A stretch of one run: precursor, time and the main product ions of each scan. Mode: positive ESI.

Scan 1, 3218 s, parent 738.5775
strong (>30%): 184.073 185.077 186.077
medium (5-30%): 187.081

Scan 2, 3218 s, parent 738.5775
strong (>30%): 183.995 185.101 186.003
medium (5-30%): 187.109

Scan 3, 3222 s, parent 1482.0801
strong (>30%): 734.676 735.733 748.655
medium (5-30%): 736.675 745.593 746.735 747.537 985.489 1113.612 1115.307

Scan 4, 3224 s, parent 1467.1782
strong (>30%): 732.501 734.713 735.580 918.664 919.683
medium (5-30%): 714.695 733.762 736.689 748.692 917.663

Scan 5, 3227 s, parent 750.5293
strong (>30%): 364.236 365.301 366.268 386.308 732.562
medium (5-30%): 385.202 387.281
weak (<5%): 375.247 421.396 731.444

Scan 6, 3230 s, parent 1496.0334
strong (>30%): 734.657 735.635 736.741 748.657 749.555 760.628 761.697 762.660
medium (5-30%): 1129.207 1130.033

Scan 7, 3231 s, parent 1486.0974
strong (>30%): 694.708 695.622 696.656 734.640 735.679 736.652 737.562 753.648 754.824
medium (5-30%): 755.759

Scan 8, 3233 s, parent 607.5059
strong (>30%): 267.192 279.188
medium (5-30%): 141.993 191.103 227.180 259.202 265.200 327.393 463.371 589.544

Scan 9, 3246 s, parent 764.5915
strong (>30%): 184.073 185.077 186.077
medium (5-30%): 125.000 187.081

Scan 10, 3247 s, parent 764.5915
strong (>30%): 184.113 185.070 185.998 623.480
medium (5-30%): 187.145 721.466
weak (<5%): 584.786 624.589

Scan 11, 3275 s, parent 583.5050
strong (>30%): 184.157 247.291 279.264 283.271 354.362 355.439 370.147 527.350 547.612
medium (5-30%): 319.268

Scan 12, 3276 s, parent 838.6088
strong (>30%): 184.015 185.001 653.584
medium (5-30%): 185.986 740.670
weak (<5%): 652.591

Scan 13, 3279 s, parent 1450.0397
strong (>30%): 1157.936 1158.918
medium (5-30%): 726.592
weak (<5%): 365.244 1387.463

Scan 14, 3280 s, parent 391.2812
strong (>30%): 293.307
medium (5-30%): 346.368

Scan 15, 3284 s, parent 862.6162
strong (>30%): 184.016
medium (5-30%): 185.059 186.079 207.957 655.500 677.655 764.704 775.602
weak (<5%): 552.456 651.630

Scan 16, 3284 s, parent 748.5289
strong (>30%): 704.519
medium (5-30%): 184.051 386.230 387.318 606.490 624.564 625.535 703.547 705.567 729.606

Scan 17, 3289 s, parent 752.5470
strong (>30%): 390.307 391.308 392.320 734.656
medium (5-30%): 361.373 362.278 365.165 572.663 590.691 733.738

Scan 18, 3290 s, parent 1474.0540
strong (>30%): 609.712 750.629 751.611 970.277 973.629
medium (5-30%): 361.367 364.274 583.560 725.470 786.684

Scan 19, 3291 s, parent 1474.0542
strong (>30%): 724.717 750.612 972.914
medium (5-30%): 364.153 390.032 609.621 706.582 737.642 782.740 1437.981

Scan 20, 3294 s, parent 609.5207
strong (>30%): 269.236 279.272 285.227 287.263 305.237 517.577 591.587
medium (5-30%): 267.321 535.564 573.603

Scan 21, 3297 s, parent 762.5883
strong (>30%): 184.060 186.075
medium (5-30%): 378.281 583.577
weak (<5%): 184.983

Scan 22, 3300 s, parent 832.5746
strong (>30%): 773.541
medium (5-30%): 649.566

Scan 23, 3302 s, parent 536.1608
strong (>30%): 149.045 281.052 299.062 344.977
medium (5-30%): 167.056 221.085 225.043 300.063 359.029 415.037

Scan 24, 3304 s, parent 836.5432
strong (>30%): 184.096 651.630 777.640
medium (5-30%): 656.695 673.771 699.273 738.013
weak (<5%): 210.008

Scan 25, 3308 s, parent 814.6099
strong (>30%): 184.073 185.077 186.078
medium (5-30%): 187.081
weak (<5%): 125.000

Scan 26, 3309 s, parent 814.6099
strong (>30%): 184.086
medium (5-30%): 185.104 186.117 187.130 673.527 771.557
weak (<5%): 528.285 691.834

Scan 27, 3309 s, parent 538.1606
strong (>30%): 149.045 281.051 283.048 299.061 301.058 346.973
medium (5-30%): 151.041 167.055 282.051 300.062

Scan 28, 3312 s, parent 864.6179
strong (>30%): 679.641
medium (5-30%): 184.079 208.925 606.516 651.605 697.302 712.798 766.472 782.689 847.638

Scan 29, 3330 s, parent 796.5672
strong (>30%): 183.966 653.533 655.626
medium (5-30%): 627.598 652.624 654.568

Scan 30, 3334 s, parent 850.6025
strong (>30%): 850.606
medium (5-30%): 665.534 732.475 793.550
weak (<5%): 500.732

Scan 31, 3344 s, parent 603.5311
strong (>30%): 265.187 603.529
medium (5-30%): 135.049 149.060 247.201 266.132 321.260 529.495
weak (<5%): 151.089 163.099

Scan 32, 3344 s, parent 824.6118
strong (>30%): 184.016
medium (5-30%): 643.740 644.665 662.841
weak (<5%): 292.270 344.251 683.763 768.440 789.541 806.833

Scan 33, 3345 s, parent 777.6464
strong (>30%): 184.045 637.663
medium (5-30%): 339.371 375.455 391.462 438.428 465.497 480.537 497.481 760.682

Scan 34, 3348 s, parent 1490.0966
strong (>30%): 603.519 604.526 605.544 744.513 745.531 746.505

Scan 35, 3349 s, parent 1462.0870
strong (>30%): 577.532 603.524 718.549 744.639
medium (5-30%): 743.910
weak (<5%): 578.238 732.593 758.721 901.711 1403.260

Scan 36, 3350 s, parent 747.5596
strong (>30%): 184.073
medium (5-30%): 185.077 186.077 604.539 606.543
weak (<5%): 95.085 109.101 121.101 267.258 605.541

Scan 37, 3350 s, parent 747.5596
strong (>30%): 183.973 649.615
medium (5-30%): 185.149 361.279 552.329 604.610 606.726 650.353 729.822
weak (<5%): 364.292

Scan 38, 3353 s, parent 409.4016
strong (>30%): 355.287
medium (5-30%): 335.294

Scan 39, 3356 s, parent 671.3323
strong (>30%): 295.212 654.231
medium (5-30%): 277.286 297.330 339.991 341.110 342.047 653.013
weak (<5%): 278.295 655.041

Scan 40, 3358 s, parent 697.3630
strong (>30%): 441.389 599.601 679.723
medium (5-30%): 424.009 458.772 573.615 624.621 661.866 678.768 680.629

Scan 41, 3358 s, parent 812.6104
strong (>30%): 183.984 650.703
medium (5-30%): 627.633 714.554
weak (<5%): 185.118 528.291 651.895 753.231 769.582 794.661

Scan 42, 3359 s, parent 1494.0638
strong (>30%): 720.621 774.599
medium (5-30%): 719.726 734.617 775.630 788.694 957.653 1435.170
weak (<5%): 718.772 768.623

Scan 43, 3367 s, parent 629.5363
strong (>30%): 341.275 342.290 343.279
medium (5-30%): 270.287
weak (<5%): 203.105 269.232

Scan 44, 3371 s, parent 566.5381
strong (>30%): 510.401
medium (5-30%): 436.446 487.274 548.743
weak (<5%): 509.553

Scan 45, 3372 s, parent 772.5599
strong (>30%): 629.629 631.569 729.552
medium (5-30%): 184.167 434.481 479.195 567.878 649.602 674.605

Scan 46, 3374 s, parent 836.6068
strong (>30%): 183.992 651.537
medium (5-30%): 777.627
weak (<5%): 476.338 776.698

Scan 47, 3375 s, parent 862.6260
strong (>30%): 184.029
medium (5-30%): 490.500 577.438 578.612 655.548
weak (<5%): 185.059 738.808 775.409 803.734 844.825

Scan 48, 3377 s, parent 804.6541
strong (>30%): 624.681 626.732 642.631
medium (5-30%): 579.527 625.529 783.749
weak (<5%): 282.047 549.573 612.695 619.583

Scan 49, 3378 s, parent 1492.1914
strong (>30%): 746.659
medium (5-30%): 760.589 929.716 1433.240
weak (<5%): 744.697

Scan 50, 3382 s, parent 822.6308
strong (>30%): 183.949
medium (5-30%): 642.699 681.736 763.689
weak (<5%): 185.031 508.518

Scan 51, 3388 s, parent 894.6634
strong (>30%): 812.548 835.004 835.747 864.508 878.128
medium (5-30%): 287.122 442.387 525.449 722.765 753.885

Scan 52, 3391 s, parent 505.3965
strong (>30%): 266.233 267.183 341.241
medium (5-30%): 167.996 281.348 282.914 312.215 343.138 460.377 487.390

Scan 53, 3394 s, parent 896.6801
strong (>30%): 440.822 655.702 711.435 712.445 713.507 809.746 814.633 838.558 841.530 879.889

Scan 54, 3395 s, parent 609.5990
strong (>30%): 423.467 537.587 551.560 591.573
medium (5-30%): 187.090 241.148 356.960 373.115 383.321 549.178

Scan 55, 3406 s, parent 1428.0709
strong (>30%): 364.252 752.615
medium (5-30%): 389.394 611.629 676.722 734.818 898.857 974.963
weak (<5%): 762.864

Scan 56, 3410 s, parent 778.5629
strong (>30%): 386.304 392.291 393.207 394.232 760.653
medium (5-30%): 197.895 385.359 387.213 497.194 758.300

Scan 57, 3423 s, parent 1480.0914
strong (>30%): 392.419 777.625 778.629
medium (5-30%): 364.386 391.323 637.643 703.186 703.828 716.696 776.669

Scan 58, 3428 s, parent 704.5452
strong (>30%): 314.277 339.289 340.292 341.295
medium (5-30%): 313.273 315.279 364.260 365.264 366.267 563.539

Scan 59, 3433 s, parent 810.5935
strong (>30%): 146.982 605.550 627.532
medium (5-30%): 184.073 751.524 810.599
weak (<5%): 264.268 467.253

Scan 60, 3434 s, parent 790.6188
strong (>30%): 184.032
medium (5-30%): 185.011 186.027

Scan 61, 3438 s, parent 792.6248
strong (>30%): 184.073 185.077 186.078
medium (5-30%): 187.081
weak (<5%): 125.000

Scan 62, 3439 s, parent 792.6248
strong (>30%): 183.994 185.060 185.968 651.603
medium (5-30%): 187.047 749.510
weak (<5%): 527.577

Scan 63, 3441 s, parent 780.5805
strong (>30%): 637.652 639.616
medium (5-30%): 190.214 360.089 762.791

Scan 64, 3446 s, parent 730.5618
strong (>30%): 339.289 340.293 341.295
medium (5-30%): 292.300 293.303 390.277 391.280 392.283
weak (<5%): 95.085 135.117

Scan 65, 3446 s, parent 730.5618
strong (>30%): 390.253 391.255 392.250
medium (5-30%): 339.221 340.243 341.233 589.535 712.627

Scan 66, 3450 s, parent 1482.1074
strong (>30%): 393.693 729.487 730.657 753.573 754.642
medium (5-30%): 392.322 728.662 752.519 979.960 1001.994

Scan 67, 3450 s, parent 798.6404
strong (>30%): 184.073
medium (5-30%): 120.966 164.008 487.222 657.520 755.496
weak (<5%): 185.077 265.272 307.299

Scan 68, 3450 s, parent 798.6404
strong (>30%): 618.847 657.579 755.509
medium (5-30%): 184.088 615.651 616.689 617.754 634.750 636.771 756.596

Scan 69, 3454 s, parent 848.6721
strong (>30%): 184.006 839.140
medium (5-30%): 282.333 367.434 528.095 834.861
weak (<5%): 356.348

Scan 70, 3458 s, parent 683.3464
strong (>30%): 143.022 161.169 202.166 235.176 283.304 298.173 359.325 399.365 400.374
medium (5-30%): 418.286

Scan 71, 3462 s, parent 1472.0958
strong (>30%): 579.509 720.538 752.561
medium (5-30%): 361.225 392.250 611.602 970.831
weak (<5%): 734.599 751.564

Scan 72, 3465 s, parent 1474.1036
strong (>30%): 392.387 579.582 580.553 581.578 720.662 721.647 722.649 752.677 753.580 754.647

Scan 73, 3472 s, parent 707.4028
strong (>30%): 351.284 690.349
medium (5-30%): 321.965 333.296 689.346

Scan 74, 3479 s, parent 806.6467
strong (>30%): 184.073 262.253 264.268
medium (5-30%): 250.253 252.268 282.279
weak (<5%): 95.086 280.263

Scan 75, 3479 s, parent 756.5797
strong (>30%): 615.550
medium (5-30%): 390.274 391.269 613.673 614.592 658.530 697.575
weak (<5%): 573.532 576.607 737.702

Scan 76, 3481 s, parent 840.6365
strong (>30%): 183.972
medium (5-30%): 184.978 556.306 655.686

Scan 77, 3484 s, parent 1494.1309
strong (>30%): 605.598 606.567 607.530 746.598 747.575
medium (5-30%): 748.571
weak (<5%): 745.954

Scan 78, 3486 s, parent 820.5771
strong (>30%): 679.584
medium (5-30%): 777.549
weak (<5%): 761.612 802.666

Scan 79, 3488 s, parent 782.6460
strong (>30%): 184.073
medium (5-30%): 146.981 262.253 263.256 264.258
weak (<5%): 124.999 599.500 602.577 605.526

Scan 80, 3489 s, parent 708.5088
strong (>30%): 496.269 552.332 608.394
medium (5-30%): 495.266 551.329 607.391 664.458

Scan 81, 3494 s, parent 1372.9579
strong (>30%): 604.692 808.564 988.730 1144.988 1354.149 1355.051
medium (5-30%): 653.542 745.408 1028.818 1112.895

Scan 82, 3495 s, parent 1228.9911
strong (>30%): 559.526 578.446 591.504 592.305 832.375 960.669 965.947 972.623 1172.735 1211.304

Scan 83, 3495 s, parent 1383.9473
strong (>30%): 715.559 733.533 1366.014
medium (5-30%): 635.351 653.672 751.640 986.038 1048.971 1059.849 1242.808

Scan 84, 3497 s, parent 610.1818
strong (>30%): 221.084 285.009 355.070
medium (5-30%): 149.045 239.095 281.051 299.061 400.984 415.036 418.995

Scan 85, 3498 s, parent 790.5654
strong (>30%): 184.073
medium (5-30%): 185.077 186.078 385.273

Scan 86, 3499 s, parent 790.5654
strong (>30%): 184.020 406.279
medium (5-30%): 185.117 186.056 385.303 506.438 605.717 649.548 747.544 772.655

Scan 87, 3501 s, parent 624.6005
strong (>30%): 566.756 568.259 606.841 607.565
medium (5-30%): 265.129 298.769 551.534 566.120 579.625 616.520

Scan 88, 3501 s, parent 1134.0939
strong (>30%): 604.772 605.789 606.698 930.824
medium (5-30%): 265.256 426.366 504.474 507.142 588.670 929.829

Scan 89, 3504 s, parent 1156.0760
strong (>30%): 588.536 589.640 590.550 1096.756 1138.032
medium (5-30%): 497.409 504.270 529.278 533.448 591.625

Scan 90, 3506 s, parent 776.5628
strong (>30%): 392.304 733.635
medium (5-30%): 184.162 385.355 414.241 483.377 653.681 758.547
weak (<5%): 386.322 635.466

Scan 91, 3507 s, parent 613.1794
strong (>30%): 149.045 221.084 222.084 285.009 286.009 287.006 288.006 356.070 357.067 358.067

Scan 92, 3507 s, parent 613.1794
strong (>30%): 355.125 356.036 357.092 358.227 580.217 594.585 595.805
medium (5-30%): 281.031 307.323 549.728

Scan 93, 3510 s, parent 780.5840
strong (>30%): 390.244 391.285 392.262 393.283 600.573 618.618 639.548 762.689
medium (5-30%): 388.242 394.276

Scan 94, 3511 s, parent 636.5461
strong (>30%): 315.266 618.485 619.469
medium (5-30%): 308.255 313.318 314.305 580.411 591.596 600.581 601.624

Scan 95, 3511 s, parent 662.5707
strong (>30%): 607.491
medium (5-30%): 322.194 551.398 602.345 603.480 605.401 644.570
weak (<5%): 616.767

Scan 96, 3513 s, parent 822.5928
strong (>30%): 681.719 763.568
medium (5-30%): 184.058 554.405 660.820
weak (<5%): 803.818

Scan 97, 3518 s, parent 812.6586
strong (>30%): 184.073 207.998
medium (5-30%): 120.966 125.000 185.077 605.549
weak (<5%): 110.021 146.982

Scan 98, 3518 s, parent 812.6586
strong (>30%): 627.479 714.575 753.692 812.648
medium (5-30%): 184.046 207.966 605.503 725.599 769.626 794.764

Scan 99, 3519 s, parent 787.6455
strong (>30%): 183.987 728.428
medium (5-30%): 295.343 506.259 549.456 604.661 646.766 663.431 689.391 744.433

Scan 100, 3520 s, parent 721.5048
strong (>30%): 184.073 580.537
medium (5-30%): 185.076
weak (<5%): 109.101 351.381 468.142 603.531 606.524 721.499

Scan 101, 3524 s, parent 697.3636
strong (>30%): 323.304 680.209
medium (5-30%): 305.280 340.008
weak (<5%): 311.337

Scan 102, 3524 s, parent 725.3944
strong (>30%): 364.231 563.590 627.556 681.506 707.686
medium (5-30%): 365.282 483.316 601.515 605.668 682.572

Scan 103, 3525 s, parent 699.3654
strong (>30%): 323.279 324.300 325.402 682.407
medium (5-30%): 305.300 340.004 341.047 341.981 681.696
weak (<5%): 387.119

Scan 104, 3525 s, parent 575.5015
strong (>30%): 245.214 263.181 290.247 291.281 313.277 319.216 556.503 557.598 575.510
medium (5-30%): 320.332

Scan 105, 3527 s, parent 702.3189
strong (>30%): 313.273 339.289 702.320
medium (5-30%): 266.284 311.258 364.261 390.277
weak (<5%): 95.085 109.101 135.117

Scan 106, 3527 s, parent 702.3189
strong (>30%): 364.239 390.262 684.512
medium (5-30%): 313.302 339.346 392.372 685.425
weak (<5%): 266.253 325.379 389.200

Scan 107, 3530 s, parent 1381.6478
strong (>30%): 1015.744 1297.605
medium (5-30%): 184.071 388.112 425.905 668.302 761.235 1016.776 1156.969 1177.797

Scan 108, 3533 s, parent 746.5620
strong (>30%): 184.072 605.556
weak (<5%): 491.220 649.581

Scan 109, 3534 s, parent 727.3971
strong (>30%): 628.685 629.482 667.397 683.605 684.529 709.572
medium (5-30%): 602.645 603.496 606.599 607.643

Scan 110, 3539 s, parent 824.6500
strong (>30%): 824.658
weak (<5%): 184.030 765.680 781.614 782.722 806.669

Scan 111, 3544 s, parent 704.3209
strong (>30%): 392.223 563.662 686.611
medium (5-30%): 184.102 313.341 340.393 364.383 365.347 391.347 685.577

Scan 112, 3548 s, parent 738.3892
strong (>30%): 591.561 592.562 597.527 613.569 614.538 695.562
medium (5-30%): 184.038 264.228 558.722 640.582

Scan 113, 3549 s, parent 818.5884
strong (>30%): 371.297 633.656 636.864 677.698 775.566
medium (5-30%): 619.295 635.398 638.534 649.488 776.380

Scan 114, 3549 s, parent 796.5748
strong (>30%): 146.982 184.073 591.571 737.545
medium (5-30%): 104.107 613.551 655.565
weak (<5%): 95.085 97.101 778.609

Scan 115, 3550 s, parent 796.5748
strong (>30%): 737.583
medium (5-30%): 615.677 616.720 634.749 655.599 796.578
weak (<5%): 698.567 778.592

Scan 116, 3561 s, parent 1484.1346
strong (>30%): 392.276 780.656 781.636
medium (5-30%): 389.319 393.286 639.662 704.591 705.598 955.865 1031.973

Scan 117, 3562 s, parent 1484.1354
strong (>30%): 392.470 780.507
medium (5-30%): 389.241 649.545 704.561 834.827 845.551 1244.957 1254.190 1359.807

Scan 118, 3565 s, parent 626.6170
strong (>30%): 268.202 563.795 581.571 583.534 608.727 609.410
medium (5-30%): 336.236 411.272 451.547 537.110

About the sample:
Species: Mus musculus
MS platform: LTQ Orbitrap Velos
This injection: method: LC-MS/MS lipidomics, positive mode, C18 150 mm; extract: MPLEx chloroform/methanol, lipid phase; treatment: wild-type West Nile virus; material: brain cortex; time: 6 days; strain: C57BL/6J
Study: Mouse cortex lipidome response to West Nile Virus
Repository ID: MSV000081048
